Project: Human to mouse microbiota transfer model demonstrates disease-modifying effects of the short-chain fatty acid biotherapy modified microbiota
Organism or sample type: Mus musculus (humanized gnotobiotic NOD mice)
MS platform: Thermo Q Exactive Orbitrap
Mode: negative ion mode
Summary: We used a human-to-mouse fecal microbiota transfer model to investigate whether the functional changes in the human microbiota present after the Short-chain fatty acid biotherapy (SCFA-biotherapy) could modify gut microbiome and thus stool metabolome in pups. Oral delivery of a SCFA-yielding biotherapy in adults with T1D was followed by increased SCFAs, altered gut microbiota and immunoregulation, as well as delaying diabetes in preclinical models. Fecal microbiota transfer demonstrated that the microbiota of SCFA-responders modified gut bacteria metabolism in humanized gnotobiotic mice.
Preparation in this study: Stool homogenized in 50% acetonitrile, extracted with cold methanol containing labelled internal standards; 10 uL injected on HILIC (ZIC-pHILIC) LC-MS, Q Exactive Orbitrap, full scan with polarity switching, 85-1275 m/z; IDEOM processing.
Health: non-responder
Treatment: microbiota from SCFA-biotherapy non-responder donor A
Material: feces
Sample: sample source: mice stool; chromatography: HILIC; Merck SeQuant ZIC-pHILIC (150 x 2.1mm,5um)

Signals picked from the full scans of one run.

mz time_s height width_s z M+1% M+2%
313.1046 695 6.9e5 25 - - -
740.4925 695 6.5e5 25 1 42 -
256.1663 695 4.7e5 15 - - -
238.0953 695 3.6e5 17 - - -
146.9731 695 2.4e5 13 - - -
330.0492 695 2.4e5 11 - - -
209.9687 695 2.0e5 6 - - -
170.0569 696 4.9e5 14 - - -
411.2028 696 4.0e5 21 - - -
121.0293 696 3.6e5 24 - - -
353.0845 696 2.5e5 20 - - -
216.1133 696 2.3e6 17 - - -
259.1297 696 1.8e6 25 1 13 -
283.0782 696 1.8e6 16 - - -
204.0869 696 7.2e5 34 - - -
225.0644 696 5.4e5 17 - - -
321.0784 696 4.1e5 53 - - -
410.1311 696 2.8e5 21 - - -
293.1132 696 2.7e5 13 - - -
253.0352 697 1.3e6 15 1 15 -
346.0808 697 5.5e5 9 - - -
249.1091 697 2.5e5 15 - - -
399.1504 697 2.2e5 56 - - -
100.0402 697 2.0e5 43 - - -
290.0541 697 2.0e5 7 - - -
129.0191 698 6.9e5 17 - - -
220.0822 698 5.8e5 54 - - -
254.1145 698 2.6e5 23 - - -
285.0939 699 7.5e5 17 - - -
198.0882 699 5.3e5 21 - - -
194.0747 699 5.3e5 25 - - -
329.1024 700 2.2e6 19 1 22 -
205.0715 700 2.0e6 40 1 8 -
147.0297 700 1.1e6 14 - - -
288.0708 700 7.9e5 20 - - -
187.1086 700 7.0e5 16 - - -
247.0458 700 3.4e5 21 - - -
320.0776 700 3.2e5 22 - - -
228.0510 700 2.8e5 31 - - -
217.0352 700 2.5e5 31 - - -
344.0979 700 2.1e5 20 - - -
222.0981 702 2.6e6 18 1 11 -
355.1151 702 2.0e5 12 - - -
256.0590 703 5.5e5 16 - - -
172.9912 703 3.6e5 18 - - -
175.0721 704 8.6e5 20 - - -
395.1198 704 6.2e5 18 - - -
133.0505 704 6.1e5 28 - - -
511.1770 704 4.2e5 19 - - -
258.0746 704 3.7e5 14 - - -
415.1712 704 3.1e5 59 - - -
263.0226 704 2.9e5 25 - - -
130.0983 704 2.5e5 56 - - -
167.0348 704 2.2e5 37 - - -
309.0816 704 2.1e5 30 - - -
269.0778 705 3.0e5 19 - - -
289.0559 705 2.1e5 19 - - -
313.0561 706 3.1e5 24 - - -
180.0413 706 2.5e5 17 - - -
153.0390 707 2.5e6 16 2 14 -
183.0489 707 8.5e5 18 - - -
225.0988 707 4.1e5 15 - - -
351.0860 707 2.1e5 30 - - -
94.9804 707 1.7e6 19 - - -
347.1458 707 1.5e6 18 1 19 -
258.0607 707 4.1e5 20 - - -
339.1189 707 2.3e5 17 - - -
295.0876 707 2.2e5 20 - - -
132.0664 707 2.0e5 24 - - -
240.0873 708 4.6e5 43 - - -
453.1508 708 3.2e5 25 - - -
173.0693 708 3.0e5 20 - - -
211.0720 708 3.0e5 20 - - -
306.0645 708 2.5e5 26 - - -
164.0351 708 2.0e5 53 - - -
173.0452 708 2.0e5 52 - - -
318.0826 709 1.9e6 21 - - -
274.1407 709 1.2e6 17 - - -
216.0510 709 3.0e5 43 - - -
123.0450 709 2.7e5 26 - - -
339.1920 709 2.2e5 16 - - -
329.1466 710 1.5e6 32 1 18 -
151.0259 710 1.3e6 15 - - -
513.1926 710 2.4e5 31 - - -
345.1085 710 2.3e5 8 - - -
319.1148 711 7.2e5 15 - - -
188.0926 711 2.9e5 56 - - -
174.0405 711 2.7e5 37 - - -
334.1134 711 2.3e5 38 - - -
286.1883 711 2.0e5 29 - - -
431.0823 712 7.5e5 24 - - -
301.0023 712 3.9e5 16 - - -
563.1389 712 3.1e5 26 - - -
317.1350 712 2.8e5 20 - - -
113.0355 712 2.2e5 41 - - -
220.0393 713 1.5e6 13 - - -
152.9956 713 8.4e5 17 - - -
306.1194 713 4.8e5 92 - - -
264.0605 713 3.0e5 12 - - -
299.1243 713 2.8e5 23 - - -
408.1510 713 2.8e5 59 - - -
535.1079 713 2.3e5 21 - - -
182.0569 714 8.3e5 26 - - -
290.1222 714 4.3e5 29 - - -
351.1283 714 2.6e5 22 - - -
229.1079 714 2.1e5 22 - - -
290.0609 715 3.5e5 15 - - -
290.1412 715 3.4e5 5 - - -
214.0719 716 2.2e6 18 - - -
312.0699 716 9.8e5 39 - - -
138.0671 716 3.2e5 25 - - -
345.1296 716 2.1e5 64 - - -
218.0665 717 1.2e6 18 - - -
137.0606 717 4.9e5 17 - - -
371.1442 717 2.0e5 25 - - -
317.0814 718 5.7e5 13 - - -
505.1659 718 4.0e5 10 - - -
311.1369 718 3.3e5 18 - - -
293.1074 718 2.2e5 12 - - -
260.0399 718 2.7e5 14 - - -
425.1669 718 2.6e5 36 - - -
581.1816 718 2.3e5 19 - - -
254.0779 718 2.2e5 14 - - -
324.1030 718 2.1e5 21 - - -
222.0403 719 2.2e6 16 - - -
234.0378 719 4.8e5 24 - - -
374.0701 719 4.7e5 17 - - -
321.0612 719 2.6e5 18 - - -
304.0402 719 2.3e5 13 - - -
236.0556 719 2.2e5 48 - - -
238.0578 720 1.8e6 16 - - -
176.0350 720 8.5e5 15 - - -
178.0507 720 6.7e5 15 - - -
150.0554 720 2.3e5 41 - - -
276.0489 720 2.1e5 15 - - -
160.0400 721 4.8e5 20 - - -
232.0282 721 3.7e5 20 - - -
250.0376 721 2.8e5 16 - - -
183.0409 721 2.5e5 14 - - -
515.1975 721 2.4e5 14 - - -
544.1866 721 2.3e5 12 - - -
253.0925 722 1.6e6 18 - - -
173.0816 722 1.1e6 26 - - -
273.1091 722 6.5e5 59 - - -
108.0453 722 2.9e5 13 - - -
407.1651 722 2.5e5 30 - - -
258.0977 723 9.4e5 55 - - -
274.0552 723 6.6e5 16 - - -
283.9870 723 5.7e5 18 - - -
305.0207 723 4.1e5 12 - - -
364.1235 723 2.9e5 17 - - -
244.0208 723 2.8e5 16 - - -
205.0538 723 2.4e5 17 - - -
248.0592 723 2.2e5 33 - - -
228.0874 724 7.3e5 52 - - -
255.0502 724 2.8e5 23 - - -
253.0783 724 2.5e5 11 - - -
297.1454 724 2.2e5 12 - - -
94.9804 725 1.8e6 17 - - -
180.0593 725 7.5e5 34 - - -
187.0610 725 5.2e5 28 - - -
149.0564 725 2.6e5 19 - - -
317.1177 725 2.5e5 32 - - -
140.0351 725 2.4e5 21 - - -
208.0723 725 2.1e5 37 - - -
361.1262 726 8.5e5 22 - - -
243.1235 726 7.2e5 57 - - -
215.0923 726 6.8e5 50 - - -
119.0480 726 3.4e5 24 - - -
149.0615 726 2.5e5 8 - - -
372.1502 726 2.3e5 5 - - -
440.1406 726 2.0e5 14 - - -
211.0279 727 2.0e6 14 - - -
204.0298 727 1.9e6 22 - - -
244.0459 727 1.1e6 14 - - -
345.0659 727 3.6e5 17 - - -
225.0493 727 3.3e5 15 - - -
206.0667 727 3.2e5 26 - - -
193.0172 727 2.2e5 9 - - -
407.0671 727 2.1e5 16 - - -
243.0175 727 2.1e5 37 - - -
255.1347 728 2.6e6 16 1 13 -
372.0252 728 1.1e6 16 1 15 -
185.0566 728 3.9e5 15 - - -
203.0670 728 2.0e6 22 1 11 -
240.0987 728 4.0e5 46 - - -
347.0962 728 3.1e5 15 - - -
413.5811 728 2.9e5 16 - - -
298.1049 728 2.9e5 30 - - -
269.1254 728 2.8e5 18 - - -
323.0833 729 1.6e6 18 1 17 -
316.1151 729 1.3e6 31 - - -
239.1032 729 1.1e6 21 - - -
162.0307 729 9.9e5 22 - - -
119.0347 729 8.3e5 22 - - -
385.0606 729 2.7e5 12 - - -
237.0876 729 2.4e5 28 - - -
280.0816 729 2.0e5 38 - - -
94.9804 730 1.8e6 6 - - -
231.0871 730 9.3e5 76 - - -
203.0923 730 8.0e5 47 - - -
171.0274 730 7.4e5 18 - - -
263.0344 730 3.9e5 12 - - -
277.1164 730 3.9e5 15 - - -
293.0452 730 2.4e5 17 - - -
243.0983 730 2.3e5 85 - - -
301.1400 730 2.1e5 22 - - -
276.1086 731 7.4e5 53 - - -
244.0936 731 4.9e5 25 - - -
157.0617 731 3.7e5 14 - - -
237.0404 731 2.3e5 21 - - -
211.0195 731 2.1e5 16 - - -
569.1137 732 6.8e5 19 - - -
128.0716 732 6.2e5 18 - - -
218.9941 732 5.1e5 13 - - -
190.0542 732 5.0e5 22 - - -
149.0251 732 3.9e5 7 - - -
149.0330 732 3.8e5 20 - - -
301.0569 732 2.3e5 21 - - -
233.0277 732 2.3e5 17 - - -
370.1338 732 2.1e5 15 - - -
251.0770 733 1.6e6 62 - - -
409.0415 733 1.1e6 51 1 17 -
293.0880 733 5.0e5 101 - - -
338.0956 733 3.0e5 18 - - -
328.1158 733 2.5e5 25 - - -
198.0769 733 2.4e5 107 - - -
827.1636 733 2.3e5 24 - - -
94.9804 734 1.8e6 6 - - -
413.0791 734 5.5e5 23 - - -
201.0769 734 5.2e5 54 1 25 -
386.0946 734 3.5e5 21 - - -
149.0675 734 3.0e5 9 - - -
284.0550 734 2.8e5 11 - - -
340.1015 734 2.2e5 6 - - -
308.0887 734 2.1e5 13 - - -
431.0230 735 2.9e5 49 - - -
207.0506 736 1.6e6 20 - - -
389.0559 736 6.4e5 24 - - -
298.0908 736 2.5e5 44 - - -
226.0383 736 2.4e5 18 - - -
385.0234 736 2.2e5 22 - - -
194.0820 736 2.2e5 28 - - -
215.0559 737 1.9e6 20 1 12 -
239.1147 737 9.0e5 16 - - -
316.0659 737 7.2e5 22 - - -
179.0349 737 7.2e5 28 - - -
192.0425 737 5.2e5 24 - - -
386.2398 737 2.7e5 17 - - -
570.1164 737 2.0e5 17 - - -
275.0767 738 2.6e6 20 1 11 -
388.0630 738 1.8e6 53 - - -
205.0347 738 6.9e5 31 - - -
287.1372 738 5.2e5 16 - - -
372.2230 738 3.2e5 16 - - -
302.0451 738 2.9e5 16 - - -
201.0512 738 2.7e5 18 - - -
233.0775 738 2.1e5 15 - - -
181.0174 738 7.2e5 16 - - -
259.0707 738 5.1e5 15 - - -
333.1456 738 4.9e5 16 - - -
160.0613 738 4.8e5 43 - - -
397.1599 738 4.2e5 18 - - -
261.0972 738 3.7e5 21 - - -
369.1773 738 2.6e5 15 - - -
385.0923 739 1.2e6 22 - - -
381.0275 739 6.1e5 22 - - -
344.1459 739 6.1e5 23 - - -
159.0297 739 4.4e5 61 - - -
344.0981 739 2.7e5 24 - - -
316.9968 739 2.3e5 25 - - -
234.0617 739 2.1e5 21 - - -
272.1249 740 1.0e6 15 - - -
322.1143 740 2.8e5 29 - - -
511.0847 741 4.9e5 15 - - -
383.0245 741 3.5e5 19 - - -
219.0314 741 2.3e5 12 - - -
204.9130 741 2.1e5 26 - - -
166.0436 742 2.8e5 17 - - -
355.1621 742 2.4e5 15 - - -
122.0853 743 1.5e6 16 - - -
204.0510 743 6.2e5 28 - - -
124.0014 743 3.5e5 98 - - -
714.4742 743 2.5e5 110 - - -
389.1666 743 2.0e5 14 - - -
171.0409 744 1.3e6 22 - - -
200.0562 744 1.1e6 58 - - -
289.1047 744 4.8e5 20 - - -
400.8669 744 3.9e5 84 - - -
387.1400 744 3.5e5 29 - - -
223.0821 744 2.9e5 43 - - -
240.0278 744 2.1e5 13 - - -
309.0608 744 2.1e5 16 - - -
340.0999 744 2.1e5 12 - - -
324.0710 744 2.0e5 19 - - -
269.0691 745 1.6e6 15 1 12 -
114.0195 745 3.2e5 17 - - -
242.1141 745 3.1e5 25 - - -
423.2239 745 2.0e5 16 - - -
334.8957 746 6.6e5 86 - - -
230.1142 746 3.7e5 11 - - -
220.0724 746 2.4e5 20 - - -
187.1085 747 1.2e6 15 - - -
150.0419 747 7.9e5 17 - - -
261.0612 747 4.1e5 23 - - -
152.9861 747 3.7e5 15 - - -
278.0877 748 8.8e5 30 - - -
209.0907 748 3.0e5 15 - - -
172.0241 748 2.0e5 18 - - -
216.0986 748 8.5e5 17 - - -
210.0776 748 5.8e5 31 - - -
208.0471 748 5.0e5 15 - - -
173.0453 748 3.1e5 25 - - -
418.1448 748 2.9e5 27 - - -
341.1462 748 2.4e5 25 - - -
359.0760 748 2.3e5 19 - - -
185.0122 749 1.5e6 14 - - -
233.1027 749 1.3e6 47 - - -
304.0495 749 6.5e5 18 - - -
228.9570 749 2.7e5 76 - - -
458.1524 749 2.7e5 14 - - -
250.0813 749 2.4e5 18 - - -
200.0675 750 2.2e6 19 - - -
345.0804 750 5.7e5 21 - - -
227.0668 750 3.3e5 22 - - -
242.0517 750 2.9e5 17 - - -
174.9680 750 2.5e5 20 - - -
180.0776 751 1.6e6 23 1 12 -
202.0600 751 5.4e5 26 - - -
217.0351 751 2.7e5 29 - - -
327.0865 751 2.3e5 31 - - -
228.0987 752 1.2e6 18 - - -
136.0878 752 7.2e5 22 - - -
197.0563 752 3.2e5 15 - - -
227.0047 752 2.9e5 12 - - -
226.9922 752 2.2e5 9 - - -
240.0508 753 3.3e5 17 - - -
206.9964 753 2.4e5 15 - - -
218.1031 753 2.3e5 36 - - -
210.0875 753 2.2e5 31 - - -
217.1190 753 2.2e5 15 - - -
425.1024 753 2.2e5 20 - - -
192.9810 754 2.7e5 15 - - -
679.3570 754 2.2e5 15 - - -
266.0780 755 8.6e5 45 - - -
257.0776 755 6.0e5 32 - - -
427.1447 755 2.8e5 28 - - -
330.1307 755 2.7e5 26 - - -
249.0049 756 7.7e5 15 - - -
137.0353 756 5.0e5 19 - - -
175.0720 756 4.9e5 28 - - -
174.0405 756 4.3e5 21 - - -
377.1560 756 2.4e5 59 - - -
145.9834 757 5.6e5 54 - - -
385.1608 757 2.7e5 38 - - -
246.9298 757 2.5e5 16 - - -
132.5353 757 2.0e5 17 - - -
331.1621 757 2.0e5 18 - - -
94.9804 758 1.9e6 20 - - -
168.0775 758 4.6e5 15 - - -
226.9995 758 3.8e5 16 - - -
333.0282 758 3.6e5 18 - - -
144.9575 758 3.4e5 13 - - -
364.1146 758 2.8e5 15 - - -
175.0609 758 2.0e6 23 1 11 -
403.1203 758 9.3e5 22 1 24 -
158.0820 758 8.0e5 37 - - -
155.0018 758 7.8e5 12 - - -
321.0824 758 7.5e5 18 - - -
278.0451 758 4.3e5 12 - - -
252.0875 758 3.9e5 19 - - -
244.0218 758 3.6e5 17 - - -
159.0409 758 3.1e5 16 - - -
160.0401 758 2.9e5 20 - - -
162.0186 758 2.6e5 22 - - -
239.0560 758 2.3e5 72 - - -
300.1201 759 1.2e6 31 - - -
163.0610 759 1.0e6 28 - - -
352.0425 759 5.2e5 15 - - -
182.0126 759 3.8e5 14 - - -
320.1724 759 3.1e5 12 - - -
325.1005 759 3.1e5 26 - - -
325.9842 759 3.0e5 16 - - -
330.0605 760 2.6e6 15 1 16 -
245.0428 760 1.9e6 19 1 12 -
300.0717 760 4.2e5 55 - - -
215.0670 760 3.4e5 25 - - -
213.0878 760 3.3e5 23 - - -
129.0555 760 2.4e5 18 - - -
304.1219 760 2.4e5 29 - - -
238.0307 760 2.3e5 16 - - -
172.0461 760 2.3e5 14 - - -
94.9804 761 1.9e6 6 - - -
120.0697 761 7.9e5 15 - - -
198.0392 761 3.7e5 17 - - -
276.0731 761 3.0e5 15 - - -
287.0518 762 1.4e6 15 1 15 -
237.0612 762 8.0e5 41 - - -
268.0822 762 5.8e5 42 - - -
286.1882 762 4.6e5 21 - - -
